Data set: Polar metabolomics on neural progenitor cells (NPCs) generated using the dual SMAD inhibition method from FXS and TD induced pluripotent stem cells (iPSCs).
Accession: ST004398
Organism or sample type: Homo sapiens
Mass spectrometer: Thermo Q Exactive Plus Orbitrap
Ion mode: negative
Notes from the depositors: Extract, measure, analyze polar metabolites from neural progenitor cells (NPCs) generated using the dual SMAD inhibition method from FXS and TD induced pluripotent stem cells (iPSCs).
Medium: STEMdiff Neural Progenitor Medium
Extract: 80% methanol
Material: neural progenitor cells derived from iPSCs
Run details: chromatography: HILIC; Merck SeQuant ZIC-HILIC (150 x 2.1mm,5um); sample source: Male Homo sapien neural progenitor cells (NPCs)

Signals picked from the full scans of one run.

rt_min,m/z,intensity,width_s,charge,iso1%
6.74,202.048,1.5e6,16,-,-
6.76,106.040,4.3e7,23,-,-
6.76,109.039,1.2e7,14,-,-
6.76,132.055,1.0e7,53,-,-
6.76,180.066,8.2e6,13,1,9
6.76,91.029,7.0e6,10,-,-
6.76,121.051,3.4e6,8,-,-
6.90,172.957,1.8e6,68,-,-
7.00,91.029,6.8e6,6,-,-
7.00,121.051,3.4e6,27,-,-
7.02,109.039,1.2e7,33,-,-
7.02,81.044,3.3e6,27,-,-
7.07,91.029,5.6e6,4,-,-
7.09,123.044,2.2e6,54,-,-
7.12,111.019,1.9e6,26,-,-
7.19,287.052,1.7e6,15,-,-
7.19,323.079,2.0e6,10,1,11
7.21,135.029,3.3e7,14,1,4
7.23,91.029,6.1e6,16,-,-
7.35,81.044,2.4e6,17,-,-
7.38,245.043,4.0e6,10,1,8
7.40,91.029,4.9e6,11,-,-
7.40,130.888,1.5e6,4,-,-
7.40,80.915,1.5e6,14,-,-
7.43,165.039,4.2e6,17,-,-
7.43,363.023,1.6e6,6,1,16
7.45,217.048,2.0e7,11,1,7
7.45,285.045,9.6e6,9,1,5
7.45,208.934,8.3e6,11,-,-
7.45,181.071,4.5e6,11,1,9
7.45,210.931,3.4e6,10,-,-
7.45,286.912,2.8e6,15,-,-
7.45,239.003,2.5e6,7,-,-
7.45,284.049,2.2e6,9,-,-
7.50,106.040,4.4e7,24,-,-
7.50,130.888,1.1e7,21,1,11
7.50,128.891,9.4e6,21,1,13
7.50,92.927,8.5e6,24,-,-
7.50,94.924,6.3e6,10,-,-
7.50,98.023,2.6e6,30,-,-
7.50,332.916,1.4e6,21,1,17
7.50,314.905,1.4e6,23,-,-
7.55,330.919,3.3e6,21,-,-
7.55,312.908,3.1e6,21,1,26
7.59,258.921,2.2e6,19,-,-
7.59,252.941,1.7e6,17,-,-
7.59,276.931,1.4e6,19,-,-
7.62,198.953,4.0e6,19,-,-
7.62,290.088,1.7e6,10,1,15
7.64,158.045,1.4e6,11,-,-
7.66,96.968,1.5e7,17,-,-
7.66,176.055,4.5e6,11,1,7
7.71,128.034,1.1e7,11,-,-
7.73,96.968,1.6e7,7,1,1
7.73,89.023,1.6e7,30,-,-
7.73,94.924,6.4e6,7,-,-
7.73,232.924,1.8e6,24,-,-
7.76,215.032,1.4e8,6,1,7
7.76,118.050,2.3e7,6,1,4
7.76,208.934,1.1e7,6,-,-
7.76,319.006,8.2e6,4,1,12
7.76,308.099,6.7e6,6,1,14
7.76,283.030,6.1e6,5,1,4
7.76,210.931,4.2e6,6,-,-
7.76,275.054,4.1e6,19,1,11
7.76,91.029,3.3e6,13,-,-
7.76,111.007,2.7e6,7,-,-
7.76,361.007,2.3e6,4,1,15
7.76,318.010,2.0e6,4,-,-
7.76,282.033,1.6e6,5,-,-
7.78,226.996,5.3e7,7,1,6
7.78,142.997,7.4e6,11,-,-
7.78,173.008,7.1e6,10,1,7
7.78,99.007,4.7e6,10,-,-
7.78,226.012,3.9e6,7,1,8
7.78,208.985,3.9e6,11,-,-
7.78,191.019,3.6e6,35,1,6
7.78,117.018,2.0e6,34,-,-
7.78,112.987,1.6e6,8,-,-
7.85,88.039,3.9e6,8,-,-
7.88,195.050,3.4e7,13,1,7
7.88,128.034,1.2e7,27,-,-
7.88,383.100,1.7e6,9,1,13
7.90,91.029,4.5e6,16,-,-
7.90,165.039,3.3e6,14,-,-
7.92,130.061,3.2e6,11,1,6
7.95,171.005,2.6e6,11,-,-
7.95,318.096,1.4e6,10,1,11
7.97,367.105,3.4e6,22,1,17
7.99,147.029,1.4e6,32,-,-
8.06,106.040,2.9e7,13,-,-
8.06,176.055,8.1e6,11,1,6
8.06,158.045,4.9e6,11,1,7
8.06,81.044,2.3e6,28,-,-
8.09,93.033,2.1e6,24,-,-
8.11,145.061,5.5e7,6,-,-
8.11,132.055,9.5e6,17,-,-
8.11,148.050,4.3e6,23,-,-
8.12,325.125,1.7e6,8,1,13
8.14,363.074,2.5e6,7,1,14
8.16,121.028,2.7e6,48,-,-
8.16,93.033,2.4e6,90,-,-
8.16,123.044,2.3e6,31,-,-
8.16,218.067,2.0e6,11,-,-
8.16,313.113,2.4e6,10,1,12
8.18,540.054,7.6e6,10,1,17
8.18,87.007,6.9e6,7,1,5
8.18,124.006,4.5e6,11,-,-
8.18,662.102,4.4e6,10,1,24
8.18,319.078,2.1e6,10,1,11
8.18,165.018,1.8e6,11,-,-
8.21,127.050,1.0e7,13,1,7
8.21,146.064,9.0e6,11,-,-
8.21,91.029,5.9e6,7,-,-
8.21,175.015,2.6e6,8,-,-
8.23,115.002,1.1e7,13,1,5
8.23,107.024,3.1e6,8,-,-
8.23,81.044,2.5e6,7,-,-
8.23,125.034,2.0e6,28,-,-
8.23,375.037,2.1e6,11,1,14
8.25,175.024,3.5e8,10,1,7
8.25,107.035,2.2e7,8,1,5
8.25,174.016,4.8e6,13,-,-
8.25,118.040,4.8e6,8,-,-
8.25,157.051,4.6e6,7,1,9
8.25,121.051,4.6e6,8,-,-
8.25,163.061,4.3e6,10,-,-
8.25,130.040,4.0e6,7,-,-
8.25,105.044,3.9e6,8,-,-
8.25,120.055,3.8e6,28,-,-
8.25,147.067,2.4e6,7,-,-
8.25,189.077,2.4e6,10,-,-
8.25,162.066,2.2e6,47,-,-
8.25,90.008,2.1e6,7,-,-
8.25,160.051,2.1e6,8,-,-
8.25,189.003,2.0e6,11,-,-
8.25,187.061,2.0e6,7,-,-
8.25,146.035,1.8e6,8,-,-
8.25,198.078,1.6e6,8,-,-
8.25,144.056,1.6e6,47,-,-
8.25,190.073,1.6e6,8,-,-
8.25,133.039,1.4e6,7,-,-
8.26,351.057,7.1e6,10,1,16
8.28,359.043,3.1e7,10,1,13
8.28,358.046,7.5e6,10,-,-
8.28,202.073,2.3e6,8,-,-
8.30,373.039,2.2e6,7,-,-
8.30,379.069,1.7e6,8,1,15
8.32,175.032,1.6e6,8,-,-
8.35,131.045,4.6e6,10,1,5
8.37,132.055,9.8e6,38,-,-
8.37,145.051,8.6e6,37,-,-
8.37,131.035,5.3e6,20,-,-
8.37,123.055,2.5e6,58,-,-
8.37,93.008,2.1e6,16,-,-
8.37,149.046,1.9e6,45,-,-
8.37,95.024,1.8e6,17,-,-
8.37,172.062,1.6e6,27,-,-
8.37,173.046,1.6e6,27,-,-
8.37,94.003,1.4e6,8,-,-
8.39,161.044,1.7e7,10,1,7
8.39,99.044,1.4e6,10,-,-
8.42,188.056,1.7e7,10,1,8
8.42,328.058,2.5e6,14,-,-
8.44,106.040,4.0e7,4,-,-
8.44,94.979,6.3e6,51,-,-
8.46,261.073,1.8e6,10,1,11
8.49,635.144,2.5e6,10,1,23
8.49,613.161,1.8e6,8,1,28
8.52,306.077,1.2e8,11,1,11
8.52,272.089,1.9e6,11,1,12
8.53,106.040,4.0e7,17,-,-
8.53,109.039,1.1e7,41,-,-
8.53,83.024,9.1e6,17,-,-
8.53,91.029,6.0e6,18,-,-
8.53,88.039,5.6e6,6,-,-
8.53,122.035,4.5e6,20,-,-
8.53,82.028,4.0e6,35,-,-
8.53,74.023,3.3e6,7,-,-
8.53,81.044,2.6e6,17,-,-
8.53,124.050,2.4e6,48,-,-
8.53,108.019,2.2e6,16,-,-
8.53,147.066,2.1e6,37,-,-
8.53,104.034,1.7e6,4,-,-
8.53,97.039,1.4e6,47,-,-
8.53,138.066,1.4e6,25,-,-
8.56,130.050,3.9e6,4,-,-
8.58,152.001,6.5e6,8,-,-
8.60,102.055,9.4e6,11,1,4
8.60,89.023,4.9e6,8,-,-
8.60,174.030,1.6e6,11,-,-
8.63,146.045,1.0e8,11,1,6
8.63,128.034,1.6e7,18,-,-
8.63,88.039,7.5e6,7,-,-
8.63,104.034,3.3e6,11,-,-
8.63,123.044,2.4e6,42,-,-
8.65,78.958,1.0e7,6,-,-
8.65,214.048,8.2e6,11,1,5
8.65,176.044,4.0e6,14,1,9
8.65,174.048,3.2e6,14,-,-
8.70,174.040,4.0e8,14,1,7
8.70,156.029,2.7e6,14,-,-
8.70,95.960,2.5e6,7,-,-
8.72,130.050,2.0e7,13,1,5
8.72,244.059,1.8e7,12,-,-
8.72,109.039,9.9e6,14,-,-
8.72,83.024,8.0e6,16,1,4
8.72,114.018,6.1e6,15,1,6
8.72,131.035,3.9e6,17,-,-
8.72,168.042,3.1e6,11,-,-
8.72,152.011,2.4e6,14,-,-
8.72,82.040,2.0e6,16,-,-
8.72,175.037,1.5e6,14,-,-
8.75,96.968,3.1e7,14,-,-
8.75,182.058,2.4e7,11,1,6
8.75,122.035,4.3e6,17,1,5
8.75,122.984,3.5e6,13,-,-
8.75,124.050,2.5e6,14,-,-
8.75,280.036,2.1e6,8,1,6
8.77,133.032,1.7e6,6,-,-
8.82,107.035,1.5e7,17,-,-
8.82,120.055,3.3e6,17,1,6
8.84,88.039,8.7e6,16,1,4
8.86,132.029,6.4e7,11,1,4
8.93,194.012,4.9e6,10,1,6
8.96,94.979,7.1e6,62,-,-
8.98,89.023,5.4e6,40,-,-
9.00,123.044,2.3e6,28,-,-
9.01,426.022,2.6e6,10,1,11
9.03,175.024,2.6e6,17,-,-
9.03,112.039,2.3e6,38,1,6
9.03,429.058,1.8e6,9,1,12
9.05,210.028,7.1e6,10,1,5
9.08,109.039,7.3e6,17,-,-
9.08,117.018,2.8e6,11,1,5
9.10,606.075,4.0e7,10,1,20
9.10,106.040,2.5e7,10,-,-
9.10,91.029,3.9e6,21,-,-
9.10,92.024,2.2e6,27,-,-
9.10,302.534,2.2e6,11,2,21
9.15,147.029,6.4e6,11,-,-
9.15,168.990,3.4e6,11,1,4
9.15,338.989,1.7e6,7,1,8
9.17,361.018,3.2e6,9,1,10
9.17,379.028,1.7e6,8,-,-
9.19,209.030,2.5e6,18,1,9
9.22,128.034,4.8e6,9,-,-
9.24,106.040,2.2e7,9,-,-
9.24,191.019,9.0e6,17,1,8
9.24,147.029,8.0e6,7,1,6
9.24,87.007,5.1e6,21,1,3
9.24,111.007,1.3e6,16,-,-
9.26,109.039,7.8e6,11,-,-
9.26,145.013,6.4e6,6,-,-
9.26,129.018,5.9e6,17,1,5
9.26,101.023,3.7e6,7,1,5
9.29,78.958,1.4e7,6,-,-
9.32,281.031,7.3e6,7,1,5
9.36,140.011,7.5e7,10,1,2
9.38,128.034,3.7e6,8,-,-
9.41,96.968,3.0e8,6,-,-
9.41,237.988,1.5e7,8,1,2
9.41,91.029,4.4e6,10,-,-
9.41,219.978,1.7e6,11,1,4
9.43,176.935,1.5e8,6,-,-
9.45,254.913,1.9e6,11,-,-
9.46,457.888,1.4e6,12,1,6
9.48,96.968,4.0e8,10,1,0
9.48,194.946,2.4e8,11,1,0
9.48,78.958,1.5e8,14,1,0
9.48,158.924,9.5e6,9,-,-
9.48,133.013,5.6e6,4,-,-
9.48,89.023,4.1e6,4,-,-
9.48,178.939,2.6e6,11,-,-
9.50,292.923,2.2e7,12,1,1
9.50,390.900,1.8e6,16,-,-
9.50,398.886,1.4e6,16,-,-
9.52,132.055,7.3e6,33,-,-
9.52,128.034,6.2e6,7,-,-
9.52,96.965,2.7e6,9,-,-
9.53,334.880,2.4e6,28,1,5
9.55,414.846,1.9e7,13,1,5
9.55,512.823,6.9e6,14,1,6
9.55,216.928,1.5e6,31,-,-
9.55,259.022,2.7e6,17,-,-
9.60,128.034,4.2e6,7,-,-
9.62,96.968,2.0e8,10,-,-
9.62,106.040,2.9e7,24,-,-
9.62,115.002,1.4e7,7,1,5
9.62,107.035,1.4e7,13,-,-
9.62,109.039,6.7e6,7,-,-
9.62,89.023,5.9e6,87,-,-
9.62,120.055,2.6e6,18,-,-
9.64,133.013,1.3e8,11,1,5
9.64,179.055,1.2e7,11,1,7
9.64,275.022,3.7e6,7,1,9
9.67,78.958,4.3e7,6,-,-
9.67,221.060,6.1e6,11,1,6
9.67,238.977,2.4e6,9,1,4
9.69,168.990,4.1e6,11,-,-
9.69,93.033,2.2e6,6,-,-
9.69,121.028,2.0e6,234,-,-
9.74,314.905,2.0e6,26,-,-
9.74,445.053,3.6e6,10,1,12
9.76,135.029,5.3e6,7,-,-
9.77,289.033,2.0e6,10,1,8
9.78,78.958,2.6e7,13,-,-
9.78,254.913,1.7e6,34,-,-
9.88,107.035,1.5e7,23,1,5
9.88,91.029,4.8e6,17,-,-
9.88,92.024,2.7e6,16,-,-
9.90,423.022,4.1e6,10,1,15
9.93,135.029,3.6e7,7,1,5
9.93,505.988,2.8e7,13,1,12
9.93,207.014,7.8e6,14,1,7
9.93,263.475,2.7e6,11,2,19
9.93,426.022,1.6e6,13,1,11
9.93,527.957,4.6e6,11,1,24
9.95,565.048,2.7e7,11,1,17
9.98,402.995,2.0e6,13,1,10
10.00,106.040,3.4e7,6,-,-
10.00,109.039,8.8e6,27,-,-
10.00,92.024,2.9e6,9,1,6
10.00,81.044,2.2e6,70,-,-
10.17,259.022,4.6e6,10,1,8
10.21,132.055,8.8e6,7,-,-
10.21,91.029,6.0e6,17,-,-
10.21,122.035,4.7e6,29,-,-
10.26,401.060,1.3e7,13,1,13
10.28,303.083,5.1e7,11,1,12
10.28,285.073,1.4e7,11,1,12
10.28,489.076,2.8e6,9,-,-
10.28,184.985,2.8e6,20,-,-
10.28,151.037,1.9e6,10,-,-
10.40,91.029,5.6e6,10,-,-
10.43,168.980,3.2e6,6,-,-
10.45,78.958,5.4e6,43,-,-
10.50,123.044,2.5e6,109,-,-
10.52,168.980,8.1e6,10,1,4
10.52,94.979,5.9e6,67,-,-
10.55,106.040,3.9e7,9,-,-
10.55,107.035,1.8e7,10,-,-
10.55,109.039,1.2e7,29,1,6
10.55,81.044,2.8e6,29,-,-
10.57,122.035,4.8e6,20,-,-
10.57,90.008,1.7e6,30,-,-
10.59,94.003,1.5e6,9,-,-
10.69,107.035,1.8e7,13,1,4
10.69,109.039,1.3e7,7,-,-
10.69,83.024,1.0e7,47,-,-
10.69,132.055,1.0e7,29,1,7
10.69,145.051,9.5e6,30,-,-
10.69,91.029,6.6e6,24,-,-
10.69,148.050,5.7e6,34,1,8
10.69,122.035,5.5e6,13,1,5
10.69,136.050,4.7e6,36,1,6
10.69,131.035,4.6e6,30,-,-
10.69,163.061,4.4e6,34,1,8
10.69,92.024,4.2e6,36,1,5
10.69,134.035,4.2e6,34,1,7
10.69,121.051,3.8e6,30,1,7
10.69,82.028,3.7e6,59,1,6
10.69,157.051,3.6e6,30,1,8
10.69,171.067,3.6e6,26,1,10
10.69,120.055,3.5e6,36,1,8
10.69,118.040,3.5e6,30,-,-
10.69,159.067,3.4e6,31,-,-
10.69,150.066,3.4e6,31,1,7
10.69,105.044,3.4e6,34,-,-
10.69,107.024,3.3e6,21,-,-
10.69,133.051,3.3e6,34,-,-
10.69,130.040,3.2e6,30,-,-
10.69,175.062,3.0e6,26,1,10
10.69,81.044,2.8e6,37,-,-
10.69,186.078,2.8e6,30,1,12
10.69,124.050,2.7e6,36,-,-
10.69,123.055,2.7e6,37,-,-
10.69,107.043,2.5e6,33,1,13
10.69,121.039,2.5e6,37,-,-
10.69,147.066,2.5e6,34,1,8
10.69,162.066,2.5e6,34,1,9
10.69,189.077,2.4e6,26,1,10
10.69,166.974,2.2e6,11,-,-
10.69,98.023,2.1e6,87,-,-
10.69,149.046,1.9e6,21,-,-
10.69,93.008,1.9e6,21,-,-
10.69,202.073,1.9e6,17,-,-
10.69,177.077,1.8e6,30,-,-
10.69,161.046,1.8e6,17,-,-
10.69,138.066,1.7e6,34,-,-
10.69,160.051,1.7e6,29,-,-
10.69,187.062,1.7e6,34,-,-
10.69,164.045,1.7e6,17,-,-
10.69,172.062,1.6e6,29,-,-
10.69,111.055,1.6e6,49,-,-
10.69,173.046,1.6e6,30,-,-
10.69,97.039,1.5e6,36,-,-
10.69,198.078,1.5e6,27,-,-
10.69,146.035,1.5e6,30,-,-
10.69,144.056,1.4e6,33,-,-
